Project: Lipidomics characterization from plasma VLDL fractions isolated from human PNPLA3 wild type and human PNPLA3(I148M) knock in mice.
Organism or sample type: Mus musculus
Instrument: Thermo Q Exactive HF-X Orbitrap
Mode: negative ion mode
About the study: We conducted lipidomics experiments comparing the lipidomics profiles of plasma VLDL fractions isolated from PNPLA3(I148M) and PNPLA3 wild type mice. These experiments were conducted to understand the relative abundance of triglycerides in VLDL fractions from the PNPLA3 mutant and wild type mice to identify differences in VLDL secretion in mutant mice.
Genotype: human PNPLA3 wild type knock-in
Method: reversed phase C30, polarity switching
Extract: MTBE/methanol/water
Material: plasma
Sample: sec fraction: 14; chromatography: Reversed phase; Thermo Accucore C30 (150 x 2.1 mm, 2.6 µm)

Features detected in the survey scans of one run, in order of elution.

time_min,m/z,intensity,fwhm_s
18.81,579.5734,7.6e4,7
18.81,203.0206,7.6e4,38
18.81,228.9054,7.1e4,10
18.81,472.9358,6.3e4,12
18.82,709.6474,1.0e5,40
18.82,762.6020,9.8e4,52
18.82,248.8261,7.2e4,11
18.82,361.1487,7.1e4,9
18.82,624.8599,5.6e4,8
18.84,467.9483,9.0e4,17
18.84,262.1237,7.1e4,10
18.84,292.0902,6.8e4,22
18.85,442.8951,7.1e4,7
18.85,793.6288,6.2e4,6
18.88,690.9556,1.1e5,11
18.88,510.4976,1.0e5,74
18.88,249.2140,8.7e4,19
18.88,772.9579,6.5e4,9
18.90,260.9162,1.0e5,26
18.90,207.9309,9.3e4,41
18.90,457.1668,8.6e4,17
18.90,500.4393,6.6e4,5
18.93,224.9119,1.4e5,5
18.93,331.1130,6.9e4,12
18.93,610.8430,6.1e4,12
18.96,719.5868,1.1e5,19
18.96,374.9071,7.9e4,13
18.96,276.1036,6.7e4,11
18.97,367.9072,7.6e4,21
18.97,219.0985,7.0e4,16
18.97,301.5266,6.7e4,6
18.97,466.9445,5.6e4,7
18.97,257.1256,5.6e4,6
18.99,840.9454,9.2e4,8
18.99,550.9448,8.0e4,5
19.00,248.7299,1.2e5,35
19.00,315.0820,1.0e5,65
19.00,731.6227,8.9e4,41
19.00,244.1067,8.5e4,40
19.02,225.8970,7.8e4,9
19.02,292.0901,6.2e4,14
19.02,250.9644,6.2e4,13
19.02,304.9142,5.9e4,6
19.03,582.8819,6.8e4,8
19.05,482.9575,8.8e4,13
19.05,386.1300,8.5e4,15
19.06,344.0910,7.3e4,14
19.06,260.9161,6.9e4,6
19.07,694.6362,8.7e4,4
19.07,442.8948,7.6e4,8
19.07,593.5884,6.8e4,4
19.07,253.0891,6.6e4,7
19.07,268.9079,5.9e4,7
19.09,262.9895,9.4e4,31
19.09,285.9675,8.8e4,15
19.09,536.8640,8.1e4,22
19.09,500.4386,7.4e4,4
19.09,384.0836,6.8e4,11
19.09,238.0077,6.1e4,9
19.10,736.5864,9.7e4,34
19.10,249.1173,9.0e4,44
19.10,362.9415,8.2e4,8
19.10,541.4833,8.1e4,16
19.10,262.1238,7.2e4,8
19.10,396.8915,6.1e4,15
19.12,325.1845,1.1e5,100
19.12,208.0726,8.8e4,7
19.12,390.8712,5.3e4,9
19.13,357.1162,1.1e5,25
19.13,793.6295,8.5e4,17
19.13,595.5681,7.5e4,12
19.13,236.1057,5.0e4,8
19.15,425.4006,9.7e4,49
19.15,273.1205,9.4e4,41
19.15,455.4109,6.5e4,16
19.15,203.0204,6.3e4,5
19.16,756.9454,1.4e5,66
19.16,584.5330,8.9e4,17
19.16,301.5272,7.5e4,8
19.16,538.5292,7.1e4,7
19.16,772.9580,6.5e4,4
19.18,709.6473,9.6e4,8
19.18,231.0483,8.2e4,6
19.18,525.4902,5.1e4,6
19.19,230.0414,8.9e4,178
19.21,500.4399,8.7e4,9
19.21,690.9556,7.1e4,11
19.22,385.9393,7.2e4,24
19.24,208.0494,7.0e4,11
19.25,329.1584,1.2e5,53
19.25,248.7296,1.2e5,50
19.25,249.2143,8.7e4,18
19.25,535.9353,8.5e4,20
19.26,743.5957,7.4e4,15
19.26,568.5407,6.3e4,16
19.26,582.9091,6.1e4,25
19.26,228.9822,4.9e4,6
19.28,352.8541,7.8e4,6
19.28,238.0078,6.6e4,7
19.29,260.9164,8.2e4,9
19.29,595.5679,6.2e4,6
19.29,428.1012,5.8e4,12
19.31,482.9573,6.8e4,5
19.32,249.1176,1.0e5,6
19.32,639.5932,5.6e4,13
19.34,241.0945,8.0e4,9
19.34,624.8595,7.6e4,6
19.34,640.8097,5.5e4,9
19.35,543.0274,8.4e4,6
19.37,798.6072,1.1e5,45
19.37,442.8948,7.9e4,9
19.37,207.9310,7.5e4,8
19.37,439.8889,7.4e4,38
19.38,538.9264,1.0e5,20
19.38,372.1271,8.1e4,9
19.40,536.9292,1.2e5,135
19.40,248.8288,9.7e4,57
19.40,285.9092,8.0e4,22
19.40,584.5327,7.8e4,10
19.41,287.0695,9.0e4,33
19.41,467.9482,8.2e4,8
19.41,253.0891,7.7e4,9
19.43,511.4732,7.2e4,5
19.43,582.8819,6.8e4,10
19.44,301.5247,7.7e4,24
19.44,228.9825,6.2e4,7
19.44,393.9435,5.6e4,10
19.44,204.9701,5.5e4,10
19.45,243.0603,1.2e5,135
19.45,541.4836,5.0e4,7
19.47,536.8638,8.4e4,4
19.50,247.7948,9.2e4,34
19.50,250.1600,9.1e4,43
19.50,513.4515,8.7e4,31
19.50,427.1565,6.4e4,20
19.51,225.8970,1.5e5,8
19.51,390.8707,9.5e4,18
19.51,247.9834,8.6e4,11
19.51,743.5956,6.8e4,15
19.51,484.9549,6.3e4,15
19.51,239.9029,6.0e4,10
19.53,385.9391,8.9e4,13
19.53,920.9533,7.2e4,16
19.54,550.8802,9.3e4,25
19.54,229.1087,6.1e4,11
19.56,224.9099,1.4e5,7
19.56,235.9193,9.5e4,33
19.56,507.8765,6.1e4,11
19.56,510.4976,5.9e4,10
19.56,552.5449,5.4e4,9
19.57,228.9054,1.2e5,8
19.57,315.1424,6.3e4,12
19.57,345.9825,5.8e4,7
19.59,264.9345,8.6e4,9
19.59,249.1199,8.1e4,10
19.60,273.1205,8.9e4,31
19.60,204.9699,7.0e4,6
19.62,224.9137,1.6e5,70
19.62,362.9414,1.1e5,43
19.62,241.0947,7.8e4,9
19.63,384.0838,6.6e4,11
19.63,229.9376,6.5e4,10
19.63,264.0950,5.8e4,7
19.64,262.9896,9.8e4,12
19.66,317.9657,1.1e5,20
19.66,840.9457,1.0e5,59
19.66,554.8740,1.0e5,100
19.66,285.9094,9.0e4,6
19.66,344.0911,8.6e4,25
19.67,374.9070,8.3e4,20
19.67,399.9599,8.2e4,18
19.67,593.5889,8.1e4,6
19.67,249.1164,8.0e4,7
19.67,260.9161,7.4e4,15
19.67,400.1088,6.3e4,11
19.69,375.1641,6.8e4,16
19.69,623.5994,6.1e4,17
19.70,736.5861,7.7e4,23
19.70,455.4109,7.4e4,7
19.70,616.8702,7.4e4,10
19.70,543.0273,7.2e4,16
19.72,253.0892,9.9e4,9
19.72,208.0494,5.2e4,18
19.73,244.1067,8.5e4,14
19.75,300.0816,1.1e5,34
19.75,203.0205,8.9e4,7
19.75,568.8932,8.4e4,15
19.75,550.9451,6.5e4,11
19.78,232.9318,1.2e5,16
19.78,798.6069,1.1e5,46
19.78,224.9091,1.1e5,7
19.78,538.9268,1.0e5,18
19.78,209.9264,7.8e4,6
19.78,229.1084,6.1e4,6
19.79,595.5681,1.2e5,38
19.79,331.1130,1.0e5,20
19.79,207.9309,6.0e4,11
19.81,386.1300,9.8e4,30
19.81,249.2142,9.4e4,15
19.81,483.4425,8.7e4,9
19.81,327.0930,7.2e4,7
19.81,652.8295,6.7e4,10
19.82,262.9896,1.2e5,15
19.82,709.6473,9.4e4,24
19.82,247.9837,6.6e4,5
19.85,731.6227,1.1e5,29
19.85,654.8258,7.7e4,23
19.86,719.5860,8.6e4,4
19.86,367.9073,8.3e4,10
19.88,264.9344,9.9e4,19
19.88,313.0464,8.6e4,17
19.88,250.1600,7.5e4,14
19.89,294.1795,9.5e4,18
19.89,246.9775,5.5e4,6
19.91,314.1091,8.1e4,11
19.91,427.1566,7.5e4,13
19.91,219.0984,6.9e4,7
19.91,651.6309,6.8e4,11
19.92,357.1158,1.1e5,5
19.94,554.8735,8.4e4,8
19.94,539.5048,8.1e4,5
19.94,702.5871,6.3e4,9
19.95,511.4742,8.8e4,36
19.97,245.9890,8.4e4,11
19.97,212.9877,7.7e4,18
19.97,390.8708,6.8e4,8
19.98,224.9094,1.4e5,10
19.98,328.9039,9.2e4,11
19.98,247.7944,7.3e4,5
19.98,793.6296,5.6e4,4
19.98,228.9812,5.2e4,9
20.00,248.8297,9.6e4,21
20.00,244.1065,6.5e4,6
20.00,624.8594,6.1e4,12
20.01,567.5368,1.4e5,24
20.01,231.0484,1.1e5,36
20.01,396.8915,9.7e4,18
20.01,203.0204,8.4e4,23
20.01,428.9636,8.2e4,9
20.01,260.9160,8.0e4,8
20.01,621.6197,6.9e4,12
20.01,472.9363,5.8e4,11
20.03,253.0892,8.8e4,13
20.03,524.5137,7.6e4,7
20.03,301.5245,5.8e4,11
20.04,208.0725,7.9e4,15
20.04,736.5870,7.5e4,6
20.05,709.6471,1.0e5,7
20.05,241.0946,8.0e4,19
20.07,604.8512,1.2e5,47
20.07,763.6062,7.3e4,15
20.08,538.5296,8.5e4,17
20.08,455.4112,8.5e4,34
20.10,266.9103,8.6e4,36
20.10,315.1426,7.2e4,7
20.10,399.1504,6.5e4,4
20.11,483.4429,9.2e4,12
20.11,569.5142,9.1e4,29
20.11,566.5597,5.9e4,9
20.13,539.5052,9.5e4,35
20.13,219.0984,8.0e4,11
20.13,315.1034,7.7e4,7
20.16,264.9343,9.7e4,29
20.16,262.9896,8.2e4,11
20.17,224.9129,1.4e5,13
20.17,510.8823,8.9e4,10
20.17,372.1269,7.7e4,11
20.22,390.8709,7.5e4,5
20.24,607.6041,9.9e4,17
20.24,442.8950,7.9e4,17
20.26,250.1601,1.0e5,24
20.26,538.9261,9.7e4,32
20.26,736.5853,8.9e4,12
20.26,719.5869,8.4e4,5
20.26,247.7946,7.1e4,10
20.26,411.3852,6.6e4,18
20.26,300.9763,6.5e4,6
20.27,492.8563,7.9e4,6
20.27,552.5451,6.8e4,6
20.29,231.0486,1.0e5,60
20.29,372.1268,8.0e4,4
20.30,248.7294,1.4e5,7
20.30,374.9071,9.4e4,36
20.30,253.0891,8.0e4,5
20.30,371.1686,6.9e4,21
20.32,457.1669,6.7e4,8
20.33,241.0946,9.7e4,12
20.33,278.1110,9.5e4,89
20.33,315.0820,9.0e4,29
20.33,221.1541,6.9e4,13
20.35,556.8718,7.0e4,15
20.35,315.1035,6.7e4,9
20.35,208.0494,6.2e4,9
20.35,365.1351,6.1e4,8
20.36,623.5992,1.0e5,42
20.36,236.1056,8.2e4,8
20.36,654.8257,7.2e4,10
20.36,247.7948,7.2e4,7
20.36,247.0941,6.9e4,27
20.38,228.9054,1.5e5,6
20.38,219.0984,9.3e4,18
20.38,286.1160,5.8e4,11
20.39,262.9895,8.9e4,5
20.39,568.8920,7.6e4,21
20.39,258.1211,6.6e4,6
20.40,348.8699,1.6e5,6
20.40,552.5448,8.2e4,13
20.40,285.9093,6.5e4,18
20.40,257.1253,5.7e4,15
20.42,358.0863,8.9e4,58
20.42,213.0990,7.7e4,26
20.42,485.1624,6.8e4,15
20.45,551.5416,1.6e5,53
20.45,439.8887,8.2e4,21
20.45,625.5769,6.7e4,8
20.45,323.0359,6.1e4,8
20.46,814.6017,1.4e5,39
20.46,384.0835,1.0e5,24
20.46,243.1173,8.8e4,6
20.46,534.9309,6.9e4,4
20.48,232.9317,1.3e5,22
20.48,731.6228,1.2e5,28
20.48,314.1089,1.0e5,24
20.48,521.9144,1.0e5,26
20.48,621.6196,8.7e4,30
20.48,486.9520,8.1e4,4
20.48,511.4739,8.1e4,20
20.48,267.0105,7.6e4,8
20.48,510.8818,6.9e4,8
20.49,472.9361,1.0e5,26
20.49,588.8347,7.9e4,5
20.49,492.8561,7.8e4,11
20.49,538.5293,7.6e4,18
20.49,229.1079,6.5e4,19
20.49,505.9034,5.1e4,5
20.51,995.8792,1.1e5,4
20.51,723.6871,1.0e5,13
20.51,344.0908,9.8e4,18
20.51,696.6587,9.3e4,6
20.51,244.1066,8.5e4,52
20.51,421.9425,6.1e4,8
20.51,393.1300,5.5e4,10
20.52,243.1026,6.1e4,7
20.54,300.9761,8.0e4,16
20.54,383.1187,6.7e4,8
20.54,756.9444,6.5e4,6
20.55,248.8269,9.1e4,10
20.56,248.7293,1.3e5,10
20.58,224.9080,1.4e5,15
20.58,396.8916,1.1e5,17
20.58,221.1543,7.2e4,14
20.58,348.8699,7.0e4,9
20.58,542.4857,6.4e4,5
20.59,695.6553,1.2e5,25
20.59,372.1269,1.0e5,31
20.59,510.8820,7.5e4,6
20.59,399.1503,6.1e4,22
20.61,838.9486,8.2e4,7
20.61,219.0983,7.4e4,7
20.61,286.1161,6.7e4,12
20.61,482.4662,6.0e4,11
20.64,227.0282,1.1e5,16
20.64,203.0205,9.2e4,21
20.64,276.1038,7.5e4,44
20.65,331.1128,8.9e4,24
20.65,228.9051,6.2e4,7
20.65,696.6597,5.5e4,8
20.67,253.0891,8.1e4,11
20.67,439.8890,7.7e4,9
20.67,345.9824,7.0e4,13
20.68,486.9522,5.2e4,6
20.71,262.9895,1.1e5,25
20.71,250.1602,8.1e4,16
20.71,654.8255,8.0e4,14
20.71,304.1266,7.4e4,11
20.71,225.8969,7.3e4,13
20.71,472.9125,7.1e4,9
20.71,594.9638,6.1e4,17
20.72,329.1584,1.3e5,120
20.72,243.1027,6.5e4,4
20.72,578.8696,6.3e4,9
20.74,365.1351,7.9e4,8
20.74,247.7944,7.8e4,8
20.75,224.9117,1.5e5,5
20.75,458.8947,1.4e5,23
20.75,426.9511,9.2e4,53
20.75,457.1670,9.1e4,13
20.75,227.1151,8.0e4,30
20.75,508.8698,7.6e4,6
20.75,266.9106,7.0e4,6
20.75,260.9159,6.4e4,7
20.75,208.0494,5.3e4,5
20.77,362.8762,1.1e5,10
20.77,539.5054,7.8e4,6
20.77,427.1061,7.4e4,4
20.77,582.8817,6.1e4,7
20.78,285.9674,9.9e4,17
20.78,584.9063,8.7e4,9
20.80,580.5765,9.1e4,6
20.81,224.9086,1.4e5,9
